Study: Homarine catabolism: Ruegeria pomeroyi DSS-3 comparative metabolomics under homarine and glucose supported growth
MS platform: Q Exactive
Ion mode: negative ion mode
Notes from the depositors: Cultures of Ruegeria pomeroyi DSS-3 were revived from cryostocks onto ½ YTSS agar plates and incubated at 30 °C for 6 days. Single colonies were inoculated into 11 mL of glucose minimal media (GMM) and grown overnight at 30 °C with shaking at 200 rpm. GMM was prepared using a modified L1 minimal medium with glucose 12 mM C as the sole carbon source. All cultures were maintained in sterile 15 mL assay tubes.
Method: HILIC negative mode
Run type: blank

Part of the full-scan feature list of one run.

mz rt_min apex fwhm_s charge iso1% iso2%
90.9701 23.56 1.3e6 15 - - -
125.0345 23.56 1.3e6 18 - - -
66.0085 23.56 1.0e6 4 - - -
97.0394 23.56 8.6e5 22 - - -
124.0504 23.56 8.5e5 5 - - -
212.0745 23.58 4.8e7 24 1 11 4
156.0115 23.58 1.1e7 32 1 8 5
80.9639 23.58 1.5e6 51 - - -
74.9925 23.58 7.8e5 14 - - -
202.0728 23.58 3.8e5 69 - - -
75.0075 23.59 1.0e6 10 - - -
133.0508 23.61 6.5e5 106 - - -
65.9973 23.62 1.4e6 8 - - -
160.0507 23.62 7.0e5 96 - - -
133.0396 23.62 5.6e5 94 - - -
157.0510 23.62 5.1e5 60 - - -
171.0667 23.62 3.8e5 55 - - -
106.0398 23.64 8.4e6 118 1 6 2
107.0351 23.64 2.7e6 80 1 5 -
92.0241 23.64 2.2e6 5 - - -
132.0556 23.64 1.9e6 42 - - -
86.0235 23.64 1.5e6 23 - - -
121.0395 23.64 1.4e6 21 - - -
145.0509 23.64 1.3e6 67 - - -
76.9868 23.64 1.0e6 14 - - -
120.0555 23.64 8.8e5 34 - - -
118.0399 23.64 8.0e5 25 - - -
131.0352 23.64 7.5e5 44 - - -
159.0667 23.64 5.6e5 56 - - -
82.0398 23.64 5.4e5 32 - - -
173.0460 23.64 4.8e5 102 - - -
65.0132 23.65 2.4e6 5 - - -
95.0238 23.65 2.0e6 24 - - -
125.0345 23.65 1.9e6 10 - - -
162.0664 23.65 6.6e5 105 - - -
74.0235 23.67 1.2e6 19 - - -
81.0445 23.67 1.1e6 35 - - -
163.0616 23.69 1.2e6 113 - - -
210.0588 23.69 5.1e5 28 - - -
138.0662 23.69 4.9e5 50 - - -
94.9918 23.70 7.6e5 55 - - -
61.0007 23.72 3.7e5 44 - - -
124.0505 23.73 1.0e6 13 - - -
137.0457 23.73 4.1e5 23 - - -
137.0345 23.75 1.4e6 23 - - -
96.0078 23.75 1.2e6 18 - - -
140.0454 23.75 1.0e6 23 - - -
118.0399 23.75 8.3e5 6 - - -
161.0460 23.75 7.5e5 95 - - -
177.0773 23.75 4.0e5 105 - - -
178.0614 23.76 5.9e5 95 - - -
94.9918 23.78 7.5e5 74 - - -
121.0508 23.78 7.4e5 105 - - -
90.0085 23.78 6.7e5 102 - - -
85.0031 23.78 4.5e5 18 - - -
74.9925 23.80 6.8e5 13 - - -
205.0725 23.80 4.1e5 89 - - -
82.0286 23.81 2.0e6 12 - - -
82.0398 23.81 5.6e5 16 - - -
193.0724 23.81 4.6e5 89 - - -
109.0395 23.83 7.9e6 95 - - -
132.0556 23.83 1.9e6 27 - - -
108.0191 23.83 1.7e6 13 - - -
113.0344 23.83 1.3e6 25 - - -
97.0395 23.83 1.3e6 19 - - -
75.0075 23.83 1.2e6 18 - - -
119.0239 23.83 1.2e6 30 - - -
105.0446 23.83 1.0e6 27 - - -
123.0188 23.83 9.8e5 22 - - -
120.0555 23.83 8.3e5 48 - - -
123.0552 23.83 8.0e5 101 - - -
100.0028 23.83 7.8e5 23 - - -
130.0399 23.83 7.1e5 99 1 10 -
187.0618 23.83 5.7e5 100 - - -
116.0242 23.83 5.2e5 91 - - -
147.0666 23.83 4.0e5 94 - - -
175.0617 23.84 1.0e6 95 1 12 -
150.0663 23.84 9.3e5 106 - - -
74.0235 23.87 1.5e6 13 - - -
69.0082 23.87 1.3e6 25 - - -
97.0394 23.93 1.3e6 4 - - -
131.0353 23.97 6.5e5 64 - - -
110.0235 23.97 6.4e5 32 - - -
66.0085 23.98 2.0e6 44 - - -
96.0078 23.98 1.8e6 20 - - -
65.9973 23.98 1.8e6 22 - - -
72.9918 23.98 1.3e6 21 - - -
124.0505 23.98 1.1e6 51 1 7 6
189.0775 23.98 5.3e5 105 - - -
137.0457 23.98 3.6e5 10 - - -
108.0191 24.00 1.7e6 17 1 7 -
113.0344 24.00 1.6e6 8 - - -
146.0349 24.00 6.6e5 59 - - -
136.0505 24.01 3.2e6 94 - - -
148.0506 24.01 2.4e6 95 - - -
82.0286 24.01 2.2e6 21 - - -
111.0188 24.01 2.1e6 32 - - -
137.0346 24.01 1.6e6 36 - - -
121.0396 24.01 1.5e6 25 - - -
69.0082 24.01 1.4e6 8 - - -
94.0034 24.01 6.7e5 52 - - -
112.0028 24.01 4.6e5 20 - - -
73.0157 24.03 1.6e6 28 - - -
75.0075 24.03 1.5e6 9 - - -
119.0239 24.03 1.2e6 10 - - -
67.0289 24.03 5.9e5 85 - - -
123.0188 24.06 1.1e6 15 - - -
85.0031 24.06 7.5e5 21 - - -
90.9701 24.15 1.3e6 16 - - -
114.0184 24.15 1.2e6 43 - - -
74.9925 24.15 6.9e5 22 - - -
73.0157 24.17 1.6e6 8 - - -
72.9919 24.17 1.3e6 9 - - -
72.0078 24.17 7.4e5 39 - - -
191.0568 24.17 5.5e5 88 - - -
110.0428 24.17 4.9e5 93 - - -
65.9973 24.20 2.1e6 22 - - -
81.0446 24.20 1.0e6 52 - - -
123.0188 24.20 9.6e5 7 - - -
69.0082 24.21 1.4e6 14 - - -
121.0395 24.24 1.8e6 5 - - -
75.0075 24.24 1.7e6 6 - - -
110.0348 24.24 1.3e6 94 - - -
105.0446 24.24 1.0e6 29 - - -
127.0501 24.24 8.5e5 61 - - -
84.0078 24.24 7.6e5 40 - - -
111.0552 24.24 6.7e5 100 - - -
151.0503 24.24 5.8e5 87 - - -
135.0301 24.24 5.3e5 72 - - -
61.9873 24.26 1.1e6 6 - - -
72.0078 24.26 7.6e5 9 - - -
120.0191 24.26 6.1e5 58 - - -
72.9919 24.29 1.3e6 9 - - -
90.9701 24.34 1.3e6 6 - - -
76.0027 24.35 7.4e5 43 - - -
108.0191 24.40 1.7e6 15 - - -
75.0075 24.40 1.7e6 15 - - -
72.9918 24.40 1.5e6 6 - - -
69.0082 24.40 1.5e6 12 - - -
100.0028 24.40 1.1e6 27 - - -
85.0031 24.40 9.5e5 10 - - -
97.0031 24.40 5.2e5 50 - - -
167.0454 24.40 4.1e5 52 - - -
170.0563 24.40 3.9e5 63 - - -
141.0295 24.42 8.1e5 65 - - -
88.0028 24.42 5.8e5 58 - - -
121.0396 24.45 1.5e6 11 - - -
85.0031 24.45 9.3e5 14 - - -
73.0157 24.48 1.6e6 6 - - -
121.0396 24.51 1.5e6 9 - - -
112.0028 24.51 5.7e5 24 - - -
75.0075 24.53 1.6e6 8 - - -
90.9701 24.53 1.4e6 9 - - -
114.0184 24.53 1.3e6 23 - - -
73.0157 24.56 1.9e6 4 1 4 -
80.9639 24.57 1.0e6 24 - - -
90.9701 24.59 1.2e6 4 - - -
132.0556 24.64 1.2e6 21 - - -
112.0028 24.64 5.7e5 8 - - -
138.0662 24.64 5.0e5 59 - - -
128.0342 24.64 4.5e5 76 - - -
194.0564 24.64 3.5e5 74 - - -
121.0395 24.68 1.4e6 5 - - -
100.0028 24.68 1.1e6 17 - - -
75.0075 24.70 1.7e6 13 - - -
72.0078 24.70 8.4e5 25 - - -
146.0350 24.70 7.1e5 34 - - -
153.0296 24.70 6.2e5 74 - - -
179.0567 24.70 5.6e5 91 - - -
182.0563 24.70 5.5e5 64 - - -
168.0406 24.70 5.4e5 82 - - -
180.0407 24.70 4.5e5 52 - - -
69.0163 24.70 3.9e5 65 - - -
72.9919 24.73 1.6e6 21 1 4 -
97.0395 24.73 1.5e6 51 - - -
90.9701 24.73 1.2e6 15 - - -
132.0556 24.73 1.1e6 6 - - -
116.0341 24.73 3.7e5 47 - - -
176.0458 24.74 5.0e5 87 - - -
149.0347 24.74 4.6e5 85 - - -
119.0239 24.77 1.5e6 48 - - -
100.0028 24.77 1.0e6 6 - - -
137.0457 24.77 4.1e5 57 - - -
138.0298 24.79 1.1e6 82 - - -
162.0300 24.79 4.0e5 82 - - -
94.9793 24.81 2.5e6 11 - - -
127.0502 24.81 8.3e5 26 - - -
84.0191 24.81 6.6e5 90 - - -
101.0344 24.81 4.5e5 76 - - -
65.0133 24.82 3.1e6 78 - - -
80.9639 24.82 1.2e6 10 - - -
123.0188 24.82 1.2e6 41 - - -
140.0455 24.82 1.1e6 72 - - -
100.0391 24.82 4.4e5 76 - - -
134.0349 24.84 2.0e6 94 - - -
129.0294 24.84 6.5e5 76 - - -
154.0612 24.84 5.9e5 89 - - -
126.0185 24.84 5.2e5 62 - - -
105.0446 24.85 8.4e5 16 - - -
132.0556 24.87 1.1e6 5 - - -
